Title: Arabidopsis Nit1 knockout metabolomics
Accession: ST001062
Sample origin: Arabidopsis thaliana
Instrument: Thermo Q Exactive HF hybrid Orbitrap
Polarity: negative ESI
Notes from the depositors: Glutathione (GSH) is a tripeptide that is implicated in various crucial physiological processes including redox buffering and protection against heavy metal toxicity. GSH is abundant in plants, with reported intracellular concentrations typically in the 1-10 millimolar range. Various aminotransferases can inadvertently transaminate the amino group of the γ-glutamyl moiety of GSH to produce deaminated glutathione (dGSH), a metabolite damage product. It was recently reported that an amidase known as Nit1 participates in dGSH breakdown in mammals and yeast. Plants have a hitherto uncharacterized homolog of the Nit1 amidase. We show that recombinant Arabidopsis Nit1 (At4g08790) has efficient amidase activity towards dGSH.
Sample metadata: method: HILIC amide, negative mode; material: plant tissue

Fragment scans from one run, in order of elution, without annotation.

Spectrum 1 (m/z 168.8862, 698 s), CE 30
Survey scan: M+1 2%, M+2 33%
122.893 <999> 61.987 <94>

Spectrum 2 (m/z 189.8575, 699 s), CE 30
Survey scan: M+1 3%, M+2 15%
143.864 <999> 161.875 <523> 61.987 <168> 189.857 <143>

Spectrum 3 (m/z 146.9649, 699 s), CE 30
61.987 <999> 102.948 <45>

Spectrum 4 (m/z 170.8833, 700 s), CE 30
124.890 <999> 61.987 <86>

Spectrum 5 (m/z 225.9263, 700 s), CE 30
61.987 <999> 225.926 <608>

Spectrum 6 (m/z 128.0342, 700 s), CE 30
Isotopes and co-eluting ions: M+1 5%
128.034 <999> 95.369 <31> 104.721 <22>

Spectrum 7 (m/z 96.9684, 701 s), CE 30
78.958 <999> 96.968 <156>

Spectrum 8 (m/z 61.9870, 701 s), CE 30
61.987 <999>

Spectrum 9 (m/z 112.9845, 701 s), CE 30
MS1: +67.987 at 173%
68.995 <999> 85.028 <730> 54.304 <618> 64.292 <618>

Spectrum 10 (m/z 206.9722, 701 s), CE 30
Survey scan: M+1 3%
162.982 <999> 118.992 <375> 206.972 <274> 160.916 <49>

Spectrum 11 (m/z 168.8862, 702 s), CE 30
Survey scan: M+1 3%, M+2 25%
122.893 <999> 61.987 <91>

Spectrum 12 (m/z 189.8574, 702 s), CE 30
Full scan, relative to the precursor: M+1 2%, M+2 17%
143.864 <999> 161.875 <514> 189.858 <153> 61.987 <151>

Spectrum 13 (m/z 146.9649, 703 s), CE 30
61.987 <999> 102.948 <47>

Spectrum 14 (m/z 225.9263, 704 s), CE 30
61.987 <999> 225.926 <637>

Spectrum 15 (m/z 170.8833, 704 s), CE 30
124.890 <999> 61.987 <89>

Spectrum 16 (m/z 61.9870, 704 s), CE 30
61.987 <999>

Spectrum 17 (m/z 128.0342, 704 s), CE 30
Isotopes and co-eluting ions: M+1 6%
128.034 <999> 60.891 <24> 68.919 <23> 50.017 <22>

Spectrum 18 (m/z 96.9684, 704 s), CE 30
78.958 <999> 96.968 <158>

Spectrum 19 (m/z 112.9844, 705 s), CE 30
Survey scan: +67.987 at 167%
68.994 <999> 87.486 <773> 52.590 <641> 60.934 <635> 56.129 <602>

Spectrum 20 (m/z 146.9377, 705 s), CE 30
61.987 <999> 102.948 <56>

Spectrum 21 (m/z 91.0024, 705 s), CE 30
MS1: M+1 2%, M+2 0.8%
54.219 <999>

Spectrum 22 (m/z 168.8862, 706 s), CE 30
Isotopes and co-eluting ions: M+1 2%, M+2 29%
122.893 <999> 61.987 <94>

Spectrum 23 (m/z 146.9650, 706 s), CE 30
61.987 <999> 102.948 <33>

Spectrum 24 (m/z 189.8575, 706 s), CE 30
143.864 <999> 161.875 <457> 189.858 <155> 61.987 <150>

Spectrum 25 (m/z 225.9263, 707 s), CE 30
61.987 <999> 225.926 <595>

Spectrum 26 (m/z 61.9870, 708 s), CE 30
61.987 <999>

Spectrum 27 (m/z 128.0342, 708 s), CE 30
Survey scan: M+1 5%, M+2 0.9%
128.034 <999> 58.466 <20> 90.027 <20> 62.859 <18>

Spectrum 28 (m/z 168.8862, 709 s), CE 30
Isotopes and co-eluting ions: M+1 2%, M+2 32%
122.893 <999> 61.987 <95>

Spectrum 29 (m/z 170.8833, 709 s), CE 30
124.890 <999> 61.987 <100>

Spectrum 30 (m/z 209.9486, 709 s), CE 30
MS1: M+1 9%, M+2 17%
61.987 <999> 209.949 <643>

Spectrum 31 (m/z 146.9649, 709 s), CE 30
61.987 <999>

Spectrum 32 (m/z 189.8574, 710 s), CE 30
143.864 <999> 161.875 <489> 61.987 <163> 189.858 <148>

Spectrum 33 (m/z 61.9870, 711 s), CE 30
61.987 <999>

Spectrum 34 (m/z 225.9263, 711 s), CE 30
61.987 <999> 225.926 <609>

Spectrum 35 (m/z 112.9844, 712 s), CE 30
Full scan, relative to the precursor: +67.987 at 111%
68.995 <999> 94.636 <726> 57.470 <645> 96.016 <616> 52.346 <612>

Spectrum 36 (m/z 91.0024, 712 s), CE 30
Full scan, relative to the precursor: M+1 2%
72.565 <999>

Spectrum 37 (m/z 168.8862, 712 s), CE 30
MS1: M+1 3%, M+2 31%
122.893 <999> 61.987 <95>

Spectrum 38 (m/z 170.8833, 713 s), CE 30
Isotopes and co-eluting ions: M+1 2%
124.890 <999> 61.987 <89>

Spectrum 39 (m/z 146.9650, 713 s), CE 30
61.987 <999> 102.947 <44>

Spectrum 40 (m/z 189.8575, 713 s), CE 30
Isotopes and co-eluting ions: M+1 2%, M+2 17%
143.864 <999> 161.875 <491> 189.858 <155> 61.987 <153>

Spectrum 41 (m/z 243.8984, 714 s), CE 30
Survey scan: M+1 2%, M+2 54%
61.987 <999> 197.906 <491> 243.899 <432> 215.920 <167> 103.919 <132> 151.917 <83> 149.912 <73> 105.924 <57> 213.917 <49> 195.905 <31>

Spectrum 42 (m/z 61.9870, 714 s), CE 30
61.987 <999>

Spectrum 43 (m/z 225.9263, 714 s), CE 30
61.987 <999> 225.926 <619>

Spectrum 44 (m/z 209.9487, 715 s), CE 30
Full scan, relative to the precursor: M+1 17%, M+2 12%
61.987 <999> 209.949 <814>

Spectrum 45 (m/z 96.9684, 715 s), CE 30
78.958 <999> 96.968 <144>

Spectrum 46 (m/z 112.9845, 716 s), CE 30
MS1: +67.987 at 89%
70.794 <999> 92.482 <999> 73.993 <974> 79.868 <931> 84.895 <915> 66.333 <904> 57.281 <903> 68.995 <859> 58.689 <846> 69.352 <844>

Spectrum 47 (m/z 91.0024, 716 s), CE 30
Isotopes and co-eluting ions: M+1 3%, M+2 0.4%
79.989 <999> 66.834 <995> 78.690 <962> 65.427 <927>

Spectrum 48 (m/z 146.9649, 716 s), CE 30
61.987 <999>

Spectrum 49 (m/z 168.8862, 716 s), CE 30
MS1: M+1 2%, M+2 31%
122.893 <999> 61.987 <94>

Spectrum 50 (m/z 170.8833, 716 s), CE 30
124.890 <999> 61.987 <97>

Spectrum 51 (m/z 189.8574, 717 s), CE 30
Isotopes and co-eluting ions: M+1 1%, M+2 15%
143.864 <999> 161.875 <448> 61.987 <154> 189.858 <146>

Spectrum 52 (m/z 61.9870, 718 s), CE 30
61.987 <999>

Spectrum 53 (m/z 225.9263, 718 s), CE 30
61.987 <999> 225.926 <619>

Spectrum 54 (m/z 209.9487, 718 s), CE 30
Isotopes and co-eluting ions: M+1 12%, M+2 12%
61.987 <999> 209.949 <747>

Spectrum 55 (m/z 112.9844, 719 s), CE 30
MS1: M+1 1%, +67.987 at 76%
68.994 <999> 60.919 <677> 57.034 <675>

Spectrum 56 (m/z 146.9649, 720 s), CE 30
61.987 <999>

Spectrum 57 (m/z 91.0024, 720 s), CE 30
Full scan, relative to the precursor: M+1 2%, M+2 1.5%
72.283 <999>

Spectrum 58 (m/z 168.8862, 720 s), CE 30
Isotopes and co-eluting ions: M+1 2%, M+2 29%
122.893 <999> 61.987 <98>

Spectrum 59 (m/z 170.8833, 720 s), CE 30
124.890 <999> 61.987 <87>

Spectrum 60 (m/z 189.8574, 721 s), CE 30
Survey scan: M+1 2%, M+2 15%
143.864 <999> 161.875 <471> 61.987 <147> 189.858 <143>

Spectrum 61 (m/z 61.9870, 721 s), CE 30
61.987 <999>

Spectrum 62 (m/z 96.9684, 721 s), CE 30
78.958 <999> 96.968 <148>

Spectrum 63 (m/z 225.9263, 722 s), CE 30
61.987 <999> 225.926 <648>

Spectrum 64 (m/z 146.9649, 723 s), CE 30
61.987 <999>

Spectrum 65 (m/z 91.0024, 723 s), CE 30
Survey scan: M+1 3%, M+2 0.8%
75.814 <999> 83.989 <939>

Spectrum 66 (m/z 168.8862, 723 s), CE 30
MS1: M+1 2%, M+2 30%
122.893 <999> 61.987 <92>

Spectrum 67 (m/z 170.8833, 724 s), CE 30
124.890 <999> 61.987 <81>

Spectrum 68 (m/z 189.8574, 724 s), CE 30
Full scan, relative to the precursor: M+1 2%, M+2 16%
143.864 <999> 161.875 <489> 189.857 <162> 61.987 <153>

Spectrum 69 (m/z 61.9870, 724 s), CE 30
61.987 <999>

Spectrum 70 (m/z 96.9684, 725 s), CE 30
78.958 <999> 96.968 <119>

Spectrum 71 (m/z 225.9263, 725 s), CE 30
61.987 <999> 225.926 <588>

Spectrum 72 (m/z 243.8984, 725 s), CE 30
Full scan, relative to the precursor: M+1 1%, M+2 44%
61.987 <999> 197.906 <472> 243.899 <426> 215.920 <137> 103.919 <123> 151.917 <81> 149.912 <66> 105.924 <50> 213.916 <39>

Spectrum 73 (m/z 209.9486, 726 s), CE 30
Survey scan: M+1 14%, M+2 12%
61.987 <999> 209.949 <759>

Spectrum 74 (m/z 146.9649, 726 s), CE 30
61.987 <999>

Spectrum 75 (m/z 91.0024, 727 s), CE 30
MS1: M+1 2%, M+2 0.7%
74.809 <999> 61.370 <978>

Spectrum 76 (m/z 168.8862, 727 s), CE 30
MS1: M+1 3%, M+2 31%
122.893 <999> 61.987 <96>

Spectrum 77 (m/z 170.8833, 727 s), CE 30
124.890 <999> 61.987 <93>

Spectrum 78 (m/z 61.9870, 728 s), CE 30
61.987 <999>

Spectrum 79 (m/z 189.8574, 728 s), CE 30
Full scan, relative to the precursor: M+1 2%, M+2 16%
143.864 <999> 161.875 <528> 189.858 <158> 61.987 <144>

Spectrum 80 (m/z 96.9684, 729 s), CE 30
78.958 <999> 96.968 <142>

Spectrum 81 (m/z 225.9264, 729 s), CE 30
61.987 <999> 225.926 <619>

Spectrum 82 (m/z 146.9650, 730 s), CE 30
61.987 <999>

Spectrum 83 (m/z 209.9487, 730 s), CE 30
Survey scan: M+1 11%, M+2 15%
61.987 <999> 209.949 <675>

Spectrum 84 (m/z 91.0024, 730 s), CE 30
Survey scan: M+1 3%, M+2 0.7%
60.066 <999> 84.059 <873>

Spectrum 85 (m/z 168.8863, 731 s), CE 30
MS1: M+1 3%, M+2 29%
122.893 <999> 61.987 <96>

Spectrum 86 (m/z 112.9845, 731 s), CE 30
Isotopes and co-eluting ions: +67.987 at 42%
82.416 <999> 59.824 <955> 54.892 <904> 54.072 <867> 95.108 <843> 65.730 <793> 62.851 <792>

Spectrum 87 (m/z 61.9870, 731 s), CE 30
61.987 <999>

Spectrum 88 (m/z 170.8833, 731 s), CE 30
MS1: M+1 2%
124.890 <999> 61.987 <99>

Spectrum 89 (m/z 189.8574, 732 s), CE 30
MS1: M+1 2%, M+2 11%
143.864 <999> 161.875 <486> 61.987 <156> 189.858 <142>

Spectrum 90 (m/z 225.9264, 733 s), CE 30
61.987 <999> 225.926 <626>

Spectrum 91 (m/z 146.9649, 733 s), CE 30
61.987 <999>
